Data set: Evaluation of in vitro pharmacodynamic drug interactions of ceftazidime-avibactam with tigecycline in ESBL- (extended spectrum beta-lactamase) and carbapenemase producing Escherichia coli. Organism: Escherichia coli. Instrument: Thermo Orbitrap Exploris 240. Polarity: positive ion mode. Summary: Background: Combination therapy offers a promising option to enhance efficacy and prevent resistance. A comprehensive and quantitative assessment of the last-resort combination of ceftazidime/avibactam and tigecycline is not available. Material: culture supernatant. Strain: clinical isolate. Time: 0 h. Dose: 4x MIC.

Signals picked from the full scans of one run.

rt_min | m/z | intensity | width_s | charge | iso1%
4.34 | 539.3181 | 7.2e6 | 21 | 1 | 24
4.34 | 229.2001 | 3.7e6 | 10 | - | -
4.34 | 492.2784 | 7.2e5 | 20 | - | -
4.34 | 611.3750 | 6.6e5 | 16 | - | -
4.35 | 229.1704 | 1.2e6 | 17 | - | -
4.35 | 346.2332 | 1.1e6 | 9 | - | -
4.35 | 229.2478 | 1.0e6 | 13 | - | -
4.35 | 536.3047 | 8.9e5 | 21 | - | -
4.35 | 725.4429 | 5.9e5 | 7 | - | -
4.37 | 214.1185 | 3.2e6 | 12 | - | -
4.37 | 181.0969 | 1.4e6 | 10 | - | -
4.37 | 686.3598 | 1.2e6 | 13 | - | -
4.37 | 607.3804 | 1.1e6 | 11 | - | -
4.37 | 755.5010 | 1.0e6 | 13 | - | -
4.37 | 508.2524 | 7.9e5 | 20 | - | -
4.37 | 743.4730 | 7.8e5 | 13 | - | -
4.38 | 229.2026 | 3.0e6 | 8 | - | -
4.38 | 417.2163 | 1.9e6 | 17 | - | -
4.38 | 530.3541 | 1.8e6 | 34 | - | -
4.38 | 562.3697 | 1.1e6 | 24 | - | -
4.40 | 423.2598 | 3.1e6 | 29 | - | -
4.40 | 698.4434 | 2.3e6 | 15 | 1 | 47
4.40 | 299.1598 | 2.2e6 | 6 | - | -
4.40 | 527.3070 | 9.3e5 | 13 | - | -
4.40 | 552.2787 | 9.3e5 | 24 | 1 | 32
4.40 | 244.1930 | 9.2e5 | 12 | - | -
4.40 | 577.2734 | 6.5e5 | 14 | - | -
4.42 | 711.4747 | 1.7e6 | 10 | 1 | 40
4.42 | 229.1091 | 1.7e6 | 6 | - | -
4.42 | 334.1793 | 1.5e6 | 12 | - | -
4.42 | 212.0740 | 1.1e6 | 18 | - | -
4.42 | 701.4433 | 8.1e5 | 11 | 1 | 34
4.42 | 458.2129 | 7.3e5 | 16 | - | -
4.42 | 699.3912 | 6.6e5 | 8 | - | -
4.42 | 657.4168 | 6.1e5 | 19 | - | -
4.43 | 229.1483 | 6.0e6 | 9 | - | -
4.43 | 265.1455 | 7.3e5 | 13 | - | -
4.45 | 561.3681 | 5.8e6 | 29 | - | -
4.45 | 225.1598 | 4.4e6 | 11 | 1 | 15
4.45 | 392.2176 | 2.3e6 | 20 | 1 | 29
4.45 | 243.1833 | 1.4e6 | 12 | - | -
4.45 | 559.3804 | 1.1e6 | 13 | - | -
4.45 | 756.5045 | 7.1e5 | 9 | - | -
4.45 | 591.3525 | 6.8e5 | 27 | - | -
4.46 | 358.2082 | 1.2e6 | 10 | - | -
4.46 | 387.1216 | 7.5e5 | 14 | - | -
4.48 | 201.1232 | 5.1e6 | 15 | - | -
4.48 | 663.4276 | 2.5e6 | 13 | 1 | 38
4.48 | 685.4095 | 7.6e5 | 12 | - | -
4.49 | 221.0919 | 1.6e6 | 20 | - | -
4.49 | 106.0497 | 1.1e6 | 19 | - | -
4.49 | 620.3645 | 6.0e5 | 21 | 1 | 51
4.51 | 173.1283 | 4.9e6 | 13 | 1 | 9
4.51 | 229.2008 | 1.5e6 | 7 | - | -
4.52 | 473.2964 | 3.6e6 | 21 | 1 | 28
4.52 | 158.0963 | 2.4e6 | 8 | - | -
4.52 | 214.0862 | 2.0e6 | 8 | 1 | 22
4.52 | 479.2970 | 1.5e6 | 39 | - | -
4.52 | 433.2440 | 9.9e5 | 12 | - | -
4.52 | 627.3784 | 9.1e5 | 11 | - | -
4.52 | 60.0443 | 8.5e5 | 16 | - | -
4.54 | 132.0982 | 1.1e6 | 10 | - | -
4.54 | 130.0973 | 7.1e5 | 7 | - | -
4.54 | 136.0741 | 6.7e5 | 12 | - | -
4.55 | 287.1711 | 2.3e6 | 20 | 1 | 16
4.55 | 106.0497 | 1.0e6 | 4 | - | -
4.57 | 626.3748 | 2.9e6 | 10 | - | -
4.57 | 302.2070 | 2.2e6 | 13 | - | -
4.57 | 130.0497 | 1.1e6 | 23 | - | -
4.57 | 229.1081 | 6.4e5 | 21 | - | -
4.57 | 505.2765 | 5.9e5 | 13 | - | -
4.59 | 546.3490 | 2.4e6 | 43 | 1 | 23
4.59 | 424.2632 | 8.7e5 | 26 | - | -
4.59 | 296.1621 | 8.0e5 | 15 | - | -
4.60 | 354.1995 | 2.7e6 | 27 | 1 | 20
4.60 | 564.3383 | 1.6e6 | 9 | - | -
4.60 | 136.0752 | 1.3e6 | 13 | - | -
4.60 | 251.1224 | 9.5e5 | 14 | - | -
4.60 | 443.2495 | 7.1e5 | 16 | - | -
4.60 | 557.3649 | 6.4e5 | 17 | - | -
4.62 | 311.1022 | 5.9e6 | 10 | 1 | 18
4.62 | 523.3119 | 3.7e6 | 12 | 1 | 26
4.62 | 136.0756 | 1.6e6 | 7 | - | -
4.62 | 589.3224 | 1.6e6 | 11 | 1 | 43
4.63 | 72.0806 | 2.4e6 | 16 | - | -
4.63 | 103.0541 | 2.3e6 | 7 | - | -
4.63 | 522.2551 | 7.3e5 | 14 | - | -
4.63 | 666.3330 | 7.0e5 | 10 | - | -
4.65 | 70.0650 | 5.1e6 | 7 | - | -
4.65 | 264.1358 | 3.2e6 | 7 | - | -
4.65 | 557.2961 | 2.2e6 | 11 | 1 | 40
4.65 | 288.1485 | 2.1e6 | 13 | - | -
4.65 | 167.0832 | 1.5e6 | 6 | - | -
4.65 | 542.3541 | 1.4e6 | 23 | - | -
4.65 | 207.0874 | 1.2e6 | 17 | - | -
4.65 | 100.0755 | 1.1e6 | 21 | - | -
4.65 | 333.1207 | 1.0e6 | 7 | - | -
4.65 | 104.0527 | 8.8e5 | 25 | - | -
4.66 | 370.1735 | 4.1e6 | 24 | 1 | 17
4.66 | 166.1144 | 8.9e5 | 7 | - | -
